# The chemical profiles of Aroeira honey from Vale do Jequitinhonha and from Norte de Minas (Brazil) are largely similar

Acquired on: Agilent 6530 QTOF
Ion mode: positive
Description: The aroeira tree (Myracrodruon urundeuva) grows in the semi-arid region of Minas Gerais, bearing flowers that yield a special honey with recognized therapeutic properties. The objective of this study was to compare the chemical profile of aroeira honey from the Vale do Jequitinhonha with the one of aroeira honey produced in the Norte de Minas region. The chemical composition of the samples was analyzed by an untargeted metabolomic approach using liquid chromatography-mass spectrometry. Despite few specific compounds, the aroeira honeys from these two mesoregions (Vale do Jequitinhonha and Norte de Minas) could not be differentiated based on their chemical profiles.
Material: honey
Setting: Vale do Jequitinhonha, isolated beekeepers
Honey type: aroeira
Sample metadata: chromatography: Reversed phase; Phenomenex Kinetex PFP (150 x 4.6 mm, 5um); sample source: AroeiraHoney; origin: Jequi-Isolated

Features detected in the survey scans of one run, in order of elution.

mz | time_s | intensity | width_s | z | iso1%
137.060 | 643 | 2.8e3 | 6 | - | -
281.035 | 643 | 2.5e3 | 4 | - | -
128.144 | 643 | 1.2e3 | 6 | - | -
303.144 | 643 | 1.2e3 | 6 | - | -
118.041 | 643 | 1.1e3 | 4 | - | -
273.096 | 643 | 1.1e3 | 11 | - | -
119.086 | 644 | 1.2e3 | 22 | - | -
119.050 | 644 | 1.1e3 | 5 | - | -
148.077 | 644 | 1.1e3 | 6 | - | -
174.088 | 644 | 9.4e2 | 7 | - | -
105.070 | 644 | 2.5e3 | 16 | - | -
183.102 | 644 | 9.6e2 | 5 | - | -
308.088 | 644 | 9.0e2 | 11 | - | -
118.066 | 645 | 1.9e3 | 4 | - | -
211.027 | 645 | 1.4e3 | 10 | - | -
189.067 | 645 | 1.2e3 | 7 | - | -
583.291 | 645 | 9.8e2 | 4 | - | -
339.141 | 645 | 8.9e2 | 6 | - | -
223.094 | 645 | 1.3e3 | 11 | - | -
175.116 | 645 | 9.6e2 | 6 | - | -
283.109 | 646 | 1.8e3 | 5 | - | -
158.059 | 646 | 1.4e3 | 4 | - | -
176.070 | 646 | 1.3e3 | 3 | - | -
401.157 | 646 | 1.1e3 | 7 | - | -
194.118 | 646 | 9.8e2 | 8 | - | -
122.055 | 646 | 9.6e2 | 3 | - | -
213.045 | 646 | 1.1e3 | 12 | - | -
267.113 | 646 | 9.9e2 | 5 | - | -
233.137 | 646 | 8.3e2 | 11 | - | -
216.979 | 647 | 1.4e3 | 4 | - | -
132.103 | 647 | 1.3e3 | 11 | - | -
165.091 | 647 | 1.3e3 | 8 | - | -
363.114 | 647 | 1.2e3 | 11 | - | -
111.088 | 647 | 1.2e3 | 5 | - | -
307.111 | 647 | 1.0e3 | 5 | - | -
215.127 | 647 | 1.0e3 | 5 | - | -
297.127 | 647 | 8.5e2 | 7 | - | -
180.147 | 647 | 8.4e2 | 3 | - | -
265.105 | 647 | 1.5e3 | 8 | - | -
109.029 | 647 | 1.3e3 | 5 | - | -
159.084 | 647 | 1.0e3 | 8 | - | -
123.117 | 647 | 9.0e2 | 9 | - | -
261.125 | 648 | 2.2e3 | 24 | - | -
179.070 | 648 | 1.4e3 | 15 | - | -
153.137 | 648 | 1.1e3 | 10 | - | -
279.162 | 648 | 1.3e3 | 9 | - | -
369.065 | 648 | 1.0e3 | 4 | - | -
285.131 | 648 | 9.8e2 | 6 | - | -
164.928 | 648 | 8.9e2 | 8 | - | -
150.092 | 649 | 2.3e3 | 4 | - | -
150.126 | 649 | 1.8e3 | 10 | - | -
137.965 | 649 | 1.4e3 | 48 | - | -
124.991 | 649 | 8.7e2 | 9 | - | -
245.114 | 649 | 2.5e3 | 5 | - | -
146.061 | 649 | 1.3e3 | 17 | - | -
104.107 | 649 | 1.1e3 | 28 | - | -
102.945 | 649 | 9.1e2 | 9 | - | -
135.118 | 649 | 8.4e2 | 8 | - | -
271.116 | 650 | 2.2e3 | 11 | - | -
170.997 | 650 | 1.1e3 | 12 | - | -
414.270 | 650 | 1.1e3 | 65 | - | -
244.127 | 650 | 9.1e2 | 4 | - | -
442.806 | 650 | 8.5e2 | 13 | - | -
205.123 | 650 | 2.0e3 | 4 | - | -
111.081 | 650 | 1.6e3 | 5 | - | -
137.096 | 650 | 1.1e3 | 10 | - | -
382.150 | 650 | 1.1e3 | 19 | - | -
400.216 | 650 | 1.0e3 | 6 | - | -
120.954 | 651 | 1.4e3 | 6 | - | -
317.119 | 651 | 1.2e3 | 5 | - | -
141.959 | 651 | 1.2e3 | 22 | - | -
111.085 | 651 | 1.2e3 | 6 | - | -
278.082 | 651 | 1.0e3 | 6 | - | -
152.979 | 651 | 8.6e2 | 5 | - | -
102.128 | 651 | 2.3e3 | 35 | - | -
139.075 | 651 | 1.1e3 | 5 | - | -
134.893 | 651 | 1.1e3 | 13 | - | -
265.024 | 651 | 9.1e2 | 9 | - | -
149.097 | 651 | 9.0e2 | 5 | - | -
333.152 | 652 | 2.7e3 | 4 | - | -
309.129 | 652 | 1.0e3 | 3 | - | -
267.111 | 652 | 9.5e2 | 4 | - | -
330.177 | 652 | 9.3e2 | 8 | - | -
124.039 | 652 | 8.5e2 | 8 | - | -
943.986 | 652 | 9.2e2 | 5 | - | -
351.141 | 652 | 8.3e2 | 4 | - | -
111.045 | 653 | 9.5e2 | 9 | - | -
273.101 | 653 | 8.6e2 | 12 | - | -
365.118 | 653 | 2.3e3 | 4 | - | -
133.062 | 653 | 1.3e3 | 6 | - | -
179.073 | 653 | 8.7e2 | 8 | - | -
221.116 | 653 | 8.3e2 | 15 | - | -
133.927 | 654 | 2.0e3 | 22 | - | -
253.103 | 654 | 1.4e3 | 5 | - | -
257.069 | 654 | 1.3e3 | 5 | - | -
175.005 | 654 | 1.2e3 | 5 | - | -
349.183 | 654 | 1.0e3 | 18 | - | -
309.122 | 654 | 1.0e3 | 6 | - | -
297.119 | 654 | 8.4e2 | 5 | - | -
307.067 | 654 | 8.3e2 | 9 | - | -
331.135 | 654 | 8.3e2 | 9 | - | -
347.203 | 655 | 2.5e3 | 15 | 1 | 30
245.079 | 655 | 1.3e3 | 6 | - | -
167.106 | 655 | 1.3e3 | 5 | - | -
325.216 | 655 | 1.2e3 | 3 | - | -
193.929 | 655 | 1.2e3 | 8 | - | -
443.804 | 655 | 1.0e3 | 18 | - | -
345.152 | 655 | 9.8e2 | 4 | - | -
399.146 | 655 | 9.7e2 | 12 | - | -
215.128 | 655 | 9.5e2 | 5 | - | -
387.159 | 655 | 8.5e2 | 4 | - | -
151.033 | 655 | 8.3e2 | 4 | - | -
315.158 | 655 | 2.2e3 | 15 | - | -
114.092 | 655 | 1.5e3 | 13 | - | -
195.102 | 655 | 1.3e3 | 5 | - | -
504.302 | 655 | 1.2e3 | 5 | - | -
334.160 | 655 | 8.4e2 | 5 | - | -
116.976 | 656 | 1.5e3 | 46 | - | -
441.805 | 656 | 1.1e3 | 5 | - | -
265.102 | 656 | 8.9e2 | 6 | - | -
317.120 | 656 | 1.2e3 | 4 | - | -
318.664 | 656 | 9.2e2 | 4 | - | -
293.128 | 657 | 2.5e3 | 6 | - | -
109.075 | 657 | 1.6e3 | 21 | - | -
353.153 | 657 | 1.1e3 | 11 | - | -
144.102 | 657 | 1.1e3 | 13 | - | -
223.095 | 657 | 8.9e2 | 4 | - | -
135.081 | 657 | 1.4e3 | 20 | - | -
239.126 | 657 | 1.1e3 | 11 | - | -
227.106 | 657 | 9.8e2 | 6 | - | -
319.088 | 658 | 2.6e3 | 4 | - | -
325.104 | 658 | 2.4e3 | 4 | - | -
318.167 | 658 | 2.2e3 | 6 | - | -
279.158 | 658 | 1.4e3 | 13 | - | -
308.090 | 658 | 1.1e3 | 16 | - | -
348.129 | 658 | 9.2e2 | 5 | - | -
253.109 | 658 | 9.0e2 | 5 | - | -
193.052 | 658 | 9.0e2 | 5 | - | -
386.146 | 658 | 8.6e2 | 4 | - | -
166.091 | 658 | 8.3e2 | 5 | - | -
344.134 | 658 | 1.3e3 | 5 | - | -
121.101 | 658 | 1.2e3 | 7 | - | -
203.108 | 658 | 1.2e3 | 3 | - | -
943.993 | 658 | 9.3e2 | 21 | - | -
163.074 | 658 | 8.9e2 | 4 | - | -
139.076 | 658 | 8.6e2 | 8 | - | -
263.127 | 659 | 2.4e3 | 2 | - | -
297.241 | 659 | 2.3e3 | 30 | - | -
287.148 | 659 | 1.4e3 | 5 | - | -
137.094 | 659 | 1.1e3 | 3 | - | -
283.115 | 659 | 1.1e3 | 10 | - | -
257.101 | 659 | 9.5e2 | 8 | - | -
205.087 | 659 | 9.4e2 | 12 | - | -
179.069 | 659 | 8.7e2 | 9 | - | -
150.128 | 659 | 1.7e3 | 11 | - | -
167.035 | 659 | 9.3e2 | 19 | - | -
339.135 | 659 | 8.7e2 | 6 | - | -
151.112 | 659 | 8.5e2 | 12 | - | -
371.171 | 659 | 8.5e2 | 5 | - | -
223.062 | 659 | 8.3e2 | 8 | - | -
321.131 | 660 | 2.9e3 | 5 | - | -
187.088 | 660 | 1.4e3 | 6 | - | -
350.101 | 660 | 1.3e3 | 19 | - | -
141.960 | 660 | 1.1e3 | 14 | - | -
331.111 | 660 | 1.1e3 | 11 | - | -
475.330 | 660 | 9.5e2 | 4 | - | -
483.178 | 660 | 9.4e2 | 13 | - | -
241.069 | 660 | 9.4e2 | 7 | - | -
127.072 | 660 | 9.3e2 | 3 | - | -
453.345 | 660 | 9.2e2 | 3 | - | -
164.930 | 660 | 8.3e2 | 8 | - | -
111.090 | 660 | 1.1e3 | 25 | - | -
185.121 | 660 | 8.7e2 | 5 | - | -
201.124 | 661 | 1.6e3 | 24 | - | -
273.094 | 661 | 1.3e3 | 7 | - | -
281.136 | 661 | 9.0e2 | 5 | - | -
207.137 | 661 | 8.5e2 | 4 | - | -
307.112 | 661 | 8.2e2 | 11 | - | -
110.071 | 661 | 1.2e3 | 6 | - | -
348.124 | 661 | 1.1e3 | 3 | - | -
355.173 | 662 | 2.3e3 | 5 | - | -
247.131 | 662 | 2.1e3 | 4 | - | -
159.084 | 662 | 1.3e3 | 12 | - | -
133.051 | 662 | 9.7e2 | 10 | - | -
234.152 | 662 | 8.5e2 | 6 | - | -
280.098 | 662 | 8.5e2 | 6 | - | -
477.821 | 662 | 1.1e3 | 10 | - | -
121.102 | 662 | 1.0e3 | 8 | - | -
299.110 | 663 | 1.1e3 | 10 | - | -
121.096 | 663 | 9.4e2 | 5 | - | -
327.137 | 663 | 9.2e2 | 4 | - | -
299.164 | 663 | 9.1e2 | 5 | - | -
151.040 | 663 | 8.3e2 | 7 | - | -
371.166 | 663 | 8.2e2 | 3 | - | -
323.138 | 663 | 2.7e3 | 4 | 1 | 29
274.175 | 663 | 1.1e3 | 4 | - | -
143.064 | 663 | 9.8e2 | 5 | - | -
162.112 | 663 | 9.3e2 | 19 | - | -
122.057 | 663 | 9.2e2 | 8 | - | -
193.931 | 663 | 8.7e2 | 9 | - | -
344.152 | 664 | 1.5e3 | 7 | - | -
152.903 | 664 | 1.2e3 | 5 | - | -
207.029 | 664 | 9.1e2 | 6 | - | -
397.140 | 664 | 2.0e3 | 5 | 1 | 36
315.156 | 664 | 1.5e3 | 3 | - | -
261.044 | 664 | 1.4e3 | 6 | - | -
217.104 | 664 | 1.2e3 | 5 | - | -
449.792 | 664 | 1.1e3 | 18 | - | -
104.108 | 664 | 1.1e3 | 6 | - | -
281.047 | 664 | 8.7e2 | 6 | - | -
126.968 | 665 | 1.3e3 | 13 | - | -
122.129 | 665 | 1.3e3 | 9 | - | -
215.123 | 665 | 9.1e2 | 4 | - | -
365.112 | 665 | 2.5e3 | 6 | - | -
387.096 | 665 | 2.0e3 | 4 | - | -
186.120 | 666 | 1.3e3 | 4 | - | -
351.139 | 666 | 9.3e2 | 6 | - | -
385.147 | 666 | 2.6e3 | 8 | - | -
363.111 | 666 | 1.1e3 | 10 | - | -
198.125 | 666 | 9.9e2 | 4 | - | -
141.091 | 666 | 8.7e2 | 8 | - | -
285.133 | 667 | 2.1e3 | 5 | - | -
243.941 | 667 | 1.0e3 | 23 | - | -
231.109 | 667 | 9.7e2 | 9 | - | -
127.040 | 667 | 9.0e2 | 7 | - | -
136.074 | 667 | 8.4e2 | 6 | - | -
128.143 | 667 | 8.4e2 | 9 | - | -
201.080 | 667 | 1.5e3 | 6 | - | -
120.044 | 667 | 1.2e3 | 6 | - | -
361.145 | 667 | 9.9e2 | 6 | - | -
325.118 | 667 | 8.4e2 | 8 | - | -
143.061 | 667 | 8.4e2 | 5 | - | -
247.087 | 668 | 2.1e3 | 6 | - | -
221.081 | 668 | 1.6e3 | 3 | - | -
303.145 | 668 | 1.5e3 | 5 | - | -
217.052 | 668 | 1.3e3 | 8 | - | -
186.149 | 668 | 1.6e3 | 8 | - | -
207.032 | 668 | 1.3e3 | 19 | - | -
110.070 | 668 | 1.1e3 | 10 | - | -
255.266 | 668 | 1.0e3 | 5 | - | -
105.070 | 669 | 2.0e3 | 8 | - | -
420.201 | 669 | 1.7e3 | 8 | - | -
148.040 | 669 | 1.4e3 | 6 | - | -
111.011 | 669 | 1.0e3 | 33 | - | -
213.043 | 669 | 9.7e2 | 7 | - | -
162.054 | 669 | 9.6e2 | 3 | - | -
271.157 | 669 | 8.8e2 | 5 | - | -
340.180 | 669 | 2.9e3 | 4 | - | -
444.245 | 669 | 2.0e3 | 4 | - | -
123.117 | 669 | 1.7e3 | 10 | - | -
548.330 | 669 | 1.2e3 | 4 | - | -
251.129 | 669 | 1.1e3 | 4 | - | -
313.174 | 669 | 9.8e2 | 7 | - | -
366.149 | 669 | 8.8e2 | 5 | - | -
683.324 | 670 | 2.6e3 | 4 | 1 | 33
158.061 | 670 | 9.0e2 | 11 | - | -
151.112 | 670 | 2.1e3 | 5 | - | -
362.218 | 670 | 1.9e3 | 4 | - | -
112.957 | 670 | 1.7e3 | 15 | - | -
287.148 | 670 | 1.6e3 | 9 | - | -
229.143 | 670 | 1.4e3 | 12 | - | -
146.061 | 670 | 1.1e3 | 9 | - | -
209.116 | 670 | 1.1e3 | 5 | - | -
331.104 | 670 | 9.7e2 | 5 | - | -
251.089 | 671 | 2.6e3 | 6 | - | -
150.127 | 671 | 1.9e3 | 17 | - | -
182.191 | 671 | 1.6e3 | 6 | - | -
153.092 | 671 | 1.5e3 | 7 | - | -
459.165 | 671 | 1.4e3 | 4 | - | -
122.128 | 671 | 1.3e3 | 5 | - | -
273.091 | 671 | 1.1e3 | 6 | - | -
261.045 | 671 | 1.1e3 | 6 | - | -
311.143 | 671 | 1.1e3 | 5 | - | -
245.083 | 671 | 1.1e3 | 5 | - | -
303.148 | 671 | 9.4e2 | 3 | - | -
303.114 | 671 | 9.3e2 | 4 | - | -
151.034 | 671 | 9.0e2 | 3 | - | -
305.064 | 671 | 2.6e3 | 4 | - | -
165.091 | 671 | 2.5e3 | 6 | - | -
483.177 | 671 | 1.4e3 | 7 | - | -
243.123 | 671 | 1.4e3 | 4 | - | -
445.175 | 671 | 1.3e3 | 6 | - | -
369.059 | 671 | 1.3e3 | 9 | - | -
134.893 | 671 | 1.0e3 | 12 | - | -
387.164 | 672 | 1.8e3 | 5 | - | -
261.131 | 672 | 1.6e3 | 38 | - | -
105.034 | 672 | 1.3e3 | 11 | - | -
312.122 | 672 | 1.2e3 | 5 | - | -
269.136 | 672 | 1.2e3 | 6 | - | -
104.107 | 672 | 8.6e2 | 5 | - | -
133.051 | 672 | 8.5e2 | 4 | - | -
201.123 | 672 | 1.4e3 | 8 | - | -
134.942 | 672 | 1.1e3 | 7 | - | -
127.075 | 672 | 1.0e3 | 28 | - | -
130.029 | 672 | 9.6e2 | 7 | - | -
179.071 | 673 | 1.3e3 | 17 | - | -
355.158 | 673 | 1.1e3 | 6 | - | -
204.980 | 673 | 9.1e2 | 4 | - | -
122.055 | 673 | 8.2e2 | 5 | - | -
121.096 | 673 | 9.9e2 | 4 | - | -
391.287 | 673 | 8.9e2 | 15 | - | -
307.111 | 673 | 8.5e2 | 9 | - | -
287.150 | 674 | 1.4e3 | 3 | - | -
265.024 | 674 | 1.4e3 | 23 | - | -
335.140 | 674 | 1.1e3 | 9 | - | -
133.101 | 674 | 1.1e3 | 18 | - | -
186.147 | 674 | 1.1e3 | 3 | - | -
198.127 | 674 | 1.1e3 | 10 | - | -
165.057 | 674 | 1.0e3 | 5 | - | -
273.096 | 674 | 9.8e2 | 13 | - | -
204.891 | 674 | 8.6e2 | 12 | - | -
317.121 | 674 | 1.2e3 | 24 | - | -
233.139 | 674 | 1.2e3 | 5 | - | -
120.909 | 674 | 9.4e2 | 5 | - | -
361.100 | 674 | 8.6e2 | 5 | - | -
445.797 | 675 | 2.8e3 | 162 | - | -
109.077 | 675 | 2.1e3 | 12 | - | -
311.136 | 675 | 1.2e3 | 3 | - | -
349.179 | 675 | 1.2e3 | 6 | - | -
217.109 | 675 | 1.2e3 | 6 | - | -
234.149 | 675 | 1.1e3 | 12 | - | -
152.903 | 675 | 9.3e2 | 9 | - | -
144.045 | 675 | 1.5e3 | 7 | - | -
143.061 | 675 | 9.2e2 | 10 | - | -
348.126 | 676 | 1.3e3 | 7 | - | -
305.157 | 676 | 1.3e3 | 27 | - | -
225.044 | 676 | 1.0e3 | 5 | - | -
350.104 | 676 | 1.0e3 | 5 | - | -
104.107 | 676 | 9.5e2 | 18 | - | -
289.129 | 676 | 9.2e2 | 18 | - | -
391.229 | 676 | 8.7e2 | 9 | - | -
263.122 | 676 | 8.5e2 | 5 | - | -
239.126 | 676 | 1.8e3 | 6 | - | -
253.106 | 676 | 1.7e3 | 7 | - | -
243.941 | 676 | 1.1e3 | 4 | - | -
261.041 | 676 | 9.3e2 | 8 | - | -
109.101 | 677 | 2.9e3 | 6 | - | -
144.102 | 677 | 1.1e3 | 11 | - | -
347.165 | 677 | 8.4e2 | 4 | - | -
144.175 | 677 | 1.8e3 | 44 | - | -
111.093 | 677 | 1.3e3 | 8 | - | -
167.107 | 677 | 1.1e3 | 7 | - | -
361.186 | 677 | 8.5e2 | 10 | - | -
441.802 | 678 | 1.5e3 | 57 | - | -
215.127 | 678 | 1.1e3 | 11 | - | -
149.095 | 678 | 1.1e3 | 9 | - | -
139.077 | 678 | 9.4e2 | 15 | - | -
138.101 | 678 | 8.6e2 | 8 | - | -
271.153 | 678 | 1.3e3 | 6 | - | -
153.135 | 679 | 1.2e3 | 7 | - | -
227.131 | 679 | 1.2e3 | 4 | - | -
223.096 | 679 | 9.5e2 | 6 | - | -
135.117 | 679 | 9.4e2 | 5 | - | -
317.159 | 679 | 8.8e2 | 4 | - | -
401.208 | 679 | 1.3e3 | 4 | - | -
234.148 | 679 | 9.5e2 | 16 | - | -
371.147 | 680 | 1.5e3 | 4 | - | -
201.126 | 680 | 1.3e3 | 4 | - | -
146.061 | 680 | 1.0e3 | 8 | - | -
701.395 | 680 | 1.7e3 | 4 | - | -
116.931 | 680 | 1.4e3 | 18 | - | -
359.185 | 680 | 1.1e3 | 4 | - | -
110.071 | 680 | 1.1e3 | 21 | - | -
277.101 | 680 | 1.0e3 | 6 | - | -
348.088 | 681 | 1.6e3 | 18 | - | -
350.100 | 681 | 1.6e3 | 11 | - | -
388.164 | 681 | 1.5e3 | 5 | - | -
370.176 | 681 | 1.4e3 | 5 | - | -
130.029 | 681 | 8.5e2 | 7 | - | -
149.060 | 681 | 1.7e3 | 7 | - | -
204.982 | 681 | 1.1e3 | 4 | - | -
119.087 | 681 | 1.0e3 | 6 | - | -
243.942 | 681 | 9.3e2 | 23 | - | -
315.157 | 682 | 2.1e3 | 15 | - | -
221.117 | 682 | 8.7e2 | 13 | - | -
281.049 | 682 | 8.4e2 | 3 | - | -
420.201 | 682 | 2.8e3 | 6 | 1 | 43
141.092 | 682 | 9.8e2 | 15 | - | -
225.113 | 682 | 9.1e2 | 3 | - | -
242.152 | 682 | 8.9e2 | 5 | - | -
279.116 | 682 | 8.9e2 | 4 | - | -
264.055 | 683 | 2.6e3 | 5 | - | -
363.115 | 683 | 2.2e3 | 8 | - | -
213.044 | 683 | 1.5e3 | 7 | - | -
217.039 | 683 | 1.3e3 | 4 | - | -
271.086 | 683 | 1.3e3 | 2 | - | -
237.039 | 683 | 1.2e3 | 4 | - | -
211.066 | 683 | 1.1e3 | 7 | - | -
271.113 | 683 | 1.0e3 | 3 | - | -
368.067 | 683 | 9.4e2 | 12 | - | -
223.062 | 683 | 9.2e2 | 4 | - | -
255.118 | 683 | 2.7e3 | 5 | - | -
597.310 | 683 | 2.6e3 | 5 | 1 | 49
210.969 | 683 | 2.5e3 | 5 | - | -
367.141 | 683 | 2.3e3 | 4 | - | -
387.163 | 683 | 1.6e3 | 8 | - | -
209.009 | 683 | 1.3e3 | 4 | - | -
221.069 | 683 | 1.3e3 | 6 | - | -
385.081 | 683 | 1.1e3 | 4 | - | -
191.003 | 683 | 1.1e3 | 4 | - | -
